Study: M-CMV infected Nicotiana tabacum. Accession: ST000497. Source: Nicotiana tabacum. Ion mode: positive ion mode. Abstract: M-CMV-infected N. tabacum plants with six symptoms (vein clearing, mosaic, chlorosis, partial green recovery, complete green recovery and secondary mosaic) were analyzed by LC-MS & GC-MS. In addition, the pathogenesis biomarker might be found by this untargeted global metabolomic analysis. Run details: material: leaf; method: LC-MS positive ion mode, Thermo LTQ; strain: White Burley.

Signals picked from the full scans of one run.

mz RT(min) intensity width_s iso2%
427.1 0.56 2.5e4 3 -
430.9 0.56 2.4e4 6 -
169.9 0.56 2.3e4 4 -
660.1 0.56 2.3e4 3 -
429.4 0.56 2.3e4 5 -
490.9 0.56 1.9e4 3 -
532.9 0.56 1.9e4 3 -
718.2 0.56 1.8e4 3 -
630.6 0.56 1.7e4 5 -
720.1 0.56 1.7e4 4 -
510.8 0.56 1.7e4 3 -
755.5 0.56 1.7e4 4 -
666.9 0.56 1.7e4 7 -
502.9 0.56 1.7e4 4 -
380.8 0.56 1.6e4 2 -
466.3 0.56 1.6e4 4 -
695.3 0.56 1.4e4 6 -
721.9 0.56 1.4e4 6 -
739.6 0.56 1.3e4 5 -
636.2 0.56 1.3e4 5 -
861.1 0.56 1.3e4 4 -
550.3 0.56 1.3e4 3 -
675.6 0.56 1.3e4 4 -
239.9 0.56 1.2e4 3 -
810.4 0.56 1.2e4 5 -
993.5 0.56 1.1e4 3 -
533.7 0.56 1.1e4 4 -
437.7 0.56 1.0e4 3 -
270.1 0.56 1.0e4 3 -
459.0 0.57 5.6e4 5 -
264.8 0.57 5.3e4 5 -
263.9 0.57 5.2e4 3 -
278.3 0.57 4.4e4 5 -
575.1 0.57 3.7e4 4 -
573.0 0.57 3.3e4 6 -
274.9 0.57 2.6e4 2 -
432.1 0.57 2.5e4 3 -
682.6 0.57 2.4e4 3 -
192.2 0.57 2.3e4 3 -
350.0 0.57 2.2e4 5 -
731.4 0.57 2.2e4 3 -
598.9 0.57 2.1e4 6 -
532.1 0.57 2.1e4 6 -
433.4 0.57 2.1e4 2 -
476.8 0.57 2.0e4 5 -
514.1 0.57 1.9e4 4 -
481.0 0.57 1.9e4 5 -
413.4 0.57 1.9e4 3 -
206.0 0.57 1.9e4 5 -
630.9 0.57 1.6e4 4 -
475.7 0.57 1.6e4 4 -
306.0 0.57 1.6e4 4 -
610.2 0.57 1.5e4 2 -
940.0 0.57 1.5e4 5 -
276.0 0.57 1.5e4 5 -
638.3 0.57 1.5e4 5 -
673.1 0.57 1.4e4 2 -
767.7 0.57 1.4e4 3 -
666.1 0.57 1.4e4 3 -
676.9 0.57 1.4e4 5 -
389.0 0.57 1.4e4 5 -
888.4 0.57 1.3e4 6 -
948.6 0.57 1.3e4 4 -
613.3 0.57 1.3e4 2 -
898.3 0.57 1.1e4 4 -
887.2 0.57 1.0e4 4 -
156.0 0.58 5.6e4 5 -
347.0 0.58 4.7e4 3 -
363.8 0.58 4.5e4 2 -
129.1 0.58 3.8e4 5 -
529.9 0.58 3.3e4 2 -
445.1 0.58 3.1e4 5 -
460.9 0.58 2.9e4 3 -
304.9 0.58 2.6e4 6 -
524.3 0.58 2.6e4 4 -
475.9 0.58 2.5e4 6 -
360.9 0.58 2.4e4 4 -
686.9 0.58 2.3e4 8 -
330.8 0.58 2.2e4 5 -
660.8 0.58 2.2e4 3 -
489.4 0.58 2.2e4 6 -
667.9 0.58 2.1e4 6 -
378.9 0.58 2.1e4 4 -
380.1 0.58 2.0e4 5 -
767.4 0.58 2.0e4 4 -
560.9 0.58 2.0e4 7 -
403.6 0.58 1.9e4 3 -
544.4 0.58 1.9e4 5 -
848.7 0.58 1.9e4 7 -
652.9 0.58 1.8e4 3 -
690.2 0.58 1.8e4 5 -
674.3 0.58 1.7e4 4 -
744.9 0.58 1.7e4 4 -
288.8 0.58 1.6e4 3 -
816.7 0.58 1.6e4 3 -
734.5 0.58 1.5e4 2 -
483.3 0.58 1.5e4 4 -
980.9 0.58 1.5e4 3 -
753.6 0.58 1.4e4 4 -
817.8 0.58 1.4e4 5 -
495.2 0.58 1.4e4 3 -
680.0 0.58 1.3e4 4 -
86.1 0.58 1.3e4 4 -
587.2 0.58 1.3e4 3 -
558.2 0.58 1.3e4 3 -
689.9 0.58 1.2e4 7 -
820.3 0.58 1.2e4 4 -
965.9 0.58 1.1e4 7 -
562.9 0.58 1.1e4 3 -
602.1 0.58 1.1e4 6 -
548.7 0.58 1.0e4 2 -
348.2 0.59 2.9e4 1 -
726.6 0.59 2.0e4 3 -
155.1 0.59 1.7e4 3 -
647.0 0.59 1.7e4 3 -
752.1 0.59 1.7e4 4 -
650.8 0.59 1.6e4 5 -
722.6 0.59 1.4e4 5 -
482.0 0.59 1.2e4 3 -
768.8 0.59 1.1e4 6 -
188.9 0.59 1.9e4 3 -
300.0 0.59 1.4e4 3 -
954.7 0.59 1.1e4 5 -
903.8 0.59 1.0e4 3 -
186.9 0.60 5.4e4 3 -
300.7 0.60 2.9e4 3 -
284.9 0.60 2.1e4 2 -
564.9 0.60 1.8e4 2 -
581.0 0.60 1.7e4 3 -
717.8 0.60 1.6e4 6 -
369.0 0.60 1.5e4 5 -
904.8 0.60 1.4e4 3 -
652.3 0.60 1.2e4 3 -
824.8 0.60 1.1e4 4 -
314.7 0.60 1.1e4 3 -
518.9 0.61 3.9e4 3 -
497.0 0.61 2.7e4 3 -
552.8 0.61 2.4e4 5 -
350.9 0.61 2.3e4 3 -
183.2 0.61 2.1e4 2 -
604.9 0.61 1.9e4 3 -
680.7 0.61 1.8e4 3 -
255.2 0.61 1.4e4 3 -
499.0 0.61 1.4e4 5 -
583.0 0.61 1.3e4 3 -
566.0 0.61 1.2e4 3 -
567.9 0.61 1.2e4 3 -
699.0 0.61 1.1e4 6 -
661.7 0.61 1.1e4 3 -
972.6 0.61 1.1e4 4 -
732.7 0.61 1.0e4 2 -
746.0 0.61 1.0e4 4 -
323.0 0.61 4.9e4 2 -
550.9 0.61 4.0e4 3 -
534.8 0.61 3.9e4 2 -
298.8 0.61 3.9e4 3 -
238.9 0.61 2.8e4 5 -
536.8 0.61 2.3e4 3 -
664.9 0.61 2.0e4 2 -
434.9 0.61 2.0e4 3 -
734.8 0.61 1.7e4 2 -
916.9 0.61 1.2e4 3 -
785.9 0.61 1.1e4 2 -
408.9 0.61 1.1e4 7 -
868.0 0.61 1.0e4 6 -
737.0 0.61 1.0e4 5 -
982.5 0.61 1.0e4 3 -
984.7 0.61 9.9e3 2 -
588.7 0.62 5.7e4 2 -
406.9 0.62 4.5e4 2 -
672.6 0.62 4.4e4 2 -
658.7 0.62 4.3e4 3 -
756.6 0.62 3.6e4 3 -
674.6 0.62 3.4e4 2 -
740.8 0.62 3.4e4 2 -
506.9 0.62 3.0e4 2 -
422.8 0.62 2.4e4 2 -
742.8 0.62 2.4e4 2 -
758.8 0.62 2.3e4 3 -
954.3 0.62 2.0e4 2 -
908.5 0.62 1.9e4 2 -
740.0 0.62 1.8e4 3 -
917.8 0.62 1.4e4 3 -
825.5 0.62 1.3e4 3 -
970.4 0.62 1.2e4 3 -
769.5 0.62 1.1e4 3 -
770.6 0.62 1.1e4 4 -
712.6 0.63 5.5e4 3 -
190.9 0.63 3.1e4 2 -
718.7 0.63 2.6e4 2 -
802.6 0.63 2.4e4 2 -
757.1 0.63 1.9e4 6 -
510.8 0.63 1.5e4 2 -
842.8 0.63 1.3e4 3 -
548.9 0.63 5.1e4 2 -
716.7 0.63 4.4e4 2 -
275.0 0.63 3.9e4 2 -
878.4 0.63 3.9e4 2 -
376.1 0.63 3.8e4 3 -
880.5 0.63 3.6e4 2 -
800.6 0.63 3.5e4 2 -
359.0 0.63 3.2e4 3 -
634.7 0.63 3.1e4 4 -
964.8 0.63 3.1e4 2 -
879.7 0.63 2.9e4 1 -
466.8 0.63 2.9e4 6 -
924.6 0.63 2.9e4 3 -
884.6 0.63 2.8e4 1 -
383.1 0.63 2.8e4 3 -
838.7 0.63 2.8e4 1 -
754.7 0.63 2.3e4 2 -
755.7 0.63 2.1e4 2 -
964.2 0.63 2.1e4 2 -
784.0 0.63 1.9e4 3 -
343.1 0.63 1.8e4 2 -
799.7 0.63 1.6e4 2 -
782.8 0.63 1.6e4 3 -
668.9 0.63 1.5e4 3 -
594.4 0.63 1.5e4 4 -
967.7 0.63 1.4e4 2 -
968.5 0.63 1.4e4 3 -
771.7 0.63 1.4e4 2 -
709.7 0.63 1.2e4 2 -
281.1 0.63 1.1e4 3 -
451.0 0.64 5.9e4 4 -
381.0 0.64 5.5e4 2 -
632.9 0.64 5.0e4 1 -
536.8 0.64 4.9e4 2 -
620.8 0.64 4.6e4 2 -
703.0 0.64 4.0e4 3 -
610.7 0.64 3.1e4 2 -
786.7 0.64 2.9e4 3 -
692.8 0.64 2.9e4 2 -
700.8 0.64 2.8e4 1 -
790.6 0.64 2.6e4 1 -
780.4 0.64 2.5e4 1 -
872.7 0.64 2.3e4 4 -
669.6 0.64 2.1e4 2 -
995.9 0.64 2.1e4 1 -
869.9 0.64 2.0e4 1 -
862.6 0.64 2.0e4 2 -
831.9 0.64 1.9e4 2 -
793.9 0.64 1.8e4 2 -
751.8 0.64 1.8e4 3 -
753.7 0.64 1.8e4 2 -
871.6 0.64 1.7e4 1 -
345.1 0.64 1.7e4 1 -
960.7 0.64 1.7e4 2 -
668.5 0.64 1.6e4 2 -
799.0 0.64 1.6e4 8 -
585.9 0.64 1.6e4 2 -
752.7 0.64 1.5e4 3 -
428.9 0.64 1.5e4 2 -
361.0 0.64 1.5e4 2 -
540.9 0.64 1.5e4 4 -
657.9 0.64 1.5e4 3 -
578.9 0.64 1.5e4 2 -
756.3 0.64 1.4e4 3 -
836.6 0.64 1.4e4 3 -
700.0 0.64 1.4e4 2 -
986.8 0.64 1.4e4 3 -
956.7 0.64 1.4e4 2 -
684.4 0.64 1.3e4 3 -
444.9 0.64 1.3e4 3 -
774.7 0.64 1.3e4 3 -
988.7 0.64 1.2e4 3 -
738.9 0.64 1.2e4 3 -
930.6 0.64 1.2e4 3 -
535.8 0.64 1.1e4 3 -
947.1 0.64 1.1e4 3 -
750.8 0.64 1.1e4 3 -
999.6 0.64 1.1e4 2 -
663.9 0.64 1.0e4 3 -
829.7 0.64 1.0e4 3 -
704.8 0.65 4.2e4 3 -
538.9 0.65 4.1e4 2 -
393.1 0.65 4.0e4 1 -
115.0 0.65 3.8e4 1 -
624.8 0.65 3.6e4 1 -
622.7 0.65 3.6e4 2 -
709.0 0.65 2.9e4 3 -
791.9 0.65 2.6e4 3 -
552.9 0.65 2.5e4 2 -
696.9 0.65 2.5e4 2 -
662.0 0.65 2.5e4 1 -
455.0 0.65 2.3e4 2 -
778.8 0.65 2.3e4 4 -
989.8 0.65 2.2e4 1 -
979.7 0.65 2.1e4 1 -
530.9 0.65 2.1e4 2 -
608.5 0.65 2.1e4 1 -
949.4 0.65 2.1e4 2 -
688.1 0.65 2.1e4 2 -
944.6 0.65 2.0e4 2 -
938.6 0.65 2.0e4 3 -
874.7 0.65 1.9e4 3 -
852.5 0.65 1.9e4 1 -
781.9 0.65 1.9e4 3 -
730.9 0.65 1.8e4 3 -
583.8 0.65 1.8e4 2 -
810.8 0.65 1.8e4 7 -
936.4 0.65 1.8e4 2 -
215.0 0.65 1.7e4 8 -
927.8 0.65 1.7e4 2 -
638.8 0.65 1.7e4 2 -
921.8 0.65 1.7e4 4 -
827.5 0.65 1.7e4 2 -
900.0 0.65 1.7e4 1 -
920.6 0.65 1.7e4 1 -
847.9 0.65 1.7e4 3 -
842.1 0.65 1.7e4 2 -
856.6 0.65 1.6e4 3 -
502.9 0.65 1.6e4 1 -
866.5 0.65 1.6e4 1 -
947.8 0.65 1.6e4 2 -
670.5 0.65 1.6e4 2 -
858.7 0.65 1.5e4 6 -
738.1 0.65 1.5e4 3 -
971.8 0.65 1.4e4 3 -
761.3 0.65 1.4e4 3 -
934.3 0.65 1.4e4 1 -
776.2 0.65 1.4e4 6 -
301.2 0.65 1.4e4 2 -
418.2 0.65 1.4e4 2 -
955.4 0.65 1.3e4 4 -
951.9 0.65 1.3e4 2 -
814.8 0.65 1.3e4 3 -
491.9 0.65 1.3e4 5 -
935.4 0.65 1.3e4 2 -
691.9 0.65 1.3e4 3 -
659.7 0.65 1.3e4 2 -
562.0 0.65 1.3e4 2 -
822.0 0.65 1.2e4 3 -
817.4 0.65 1.2e4 3 -
762.8 0.65 1.2e4 3 -
890.5 0.65 1.2e4 3 -
860.7 0.65 1.2e4 4 -
402.3 0.65 1.1e4 3 -
806.8 0.65 1.1e4 2 -
937.8 0.65 1.1e4 2 -
469.1 0.65 1.0e4 3 -
575.8 0.65 1.0e4 3 -
981.2 0.65 1.0e4 3 -
278.2 0.65 6.0e4 2 -
194.1 0.65 5.4e4 1 -
354.8 0.65 5.1e4 2 -
302.9 0.65 3.8e4 1 -
222.2 0.65 3.4e4 1 -
342.2 0.65 2.9e4 1 -
595.6 0.65 1.3e4 2 -
916.4 0.65 1.2e4 4 -
940.5 0.65 1.2e4 3 -
907.6 0.65 1.1e4 3 -
973.7 0.65 9.9e3 5 -
271.2 0.66 1.0e4 5 -
306.3 0.68 3.2e4 2 -
277.1 0.68 1.6e4 4 -
356.2 0.68 5.8e4 2 -
334.9 0.68 5.7e4 2 13
201.1 0.68 4.9e4 2 -
250.1 0.68 3.2e4 2 -
299.4 0.68 2.3e4 2 -
334.2 0.68 2.0e4 3 -
323.0 0.68 1.1e4 3 -
338.4 0.69 5.2e4 2 -
152.1 0.69 4.7e4 3 -
162.3 0.69 4.4e4 3 -
332.2 0.69 3.8e4 2 -
89.1 0.69 3.7e4 11 -
350.1 0.69 2.7e4 2 -
324.0 0.69 2.0e4 2 -
296.0 0.69 1.7e4 3 -
247.2 0.69 1.5e4 4 -
262.2 0.69 1.2e4 3 -
300.0 0.69 1.2e4 3 -
252.2 0.69 1.0e4 2 -
151.1 0.70 3.4e4 12 -
85.0 0.70 2.9e4 4 -
286.2 0.70 2.1e4 3 -
248.2 0.70 2.0e4 3 -
227.1 0.70 1.7e4 2 -
97.0 0.70 1.7e4 3 -
221.1 0.70 1.5e4 4 -
327.8 0.70 1.5e4 2 -
258.2 0.70 1.2e4 2 -
361.2 0.70 1.2e4 3 -
214.1 0.70 1.1e4 4 -
349.1 0.70 1.1e4 2 -
141.1 0.70 1.0e4 7 -
166.1 0.71 5.9e4 2 -
346.1 0.71 2.8e4 2 15
325.1 0.71 2.7e4 2 -
220.1 0.71 1.7e4 2 -
426.4 0.71 1.1e4 2 -
194.9 0.71 4.1e4 3 -
413.4 0.71 2.7e4 1 8
249.2 0.71 2.3e4 4 -
321.1 0.71 1.9e4 5 -
261.1 0.71 1.3e4 4 -
179.2 0.72 6.0e4 2 -
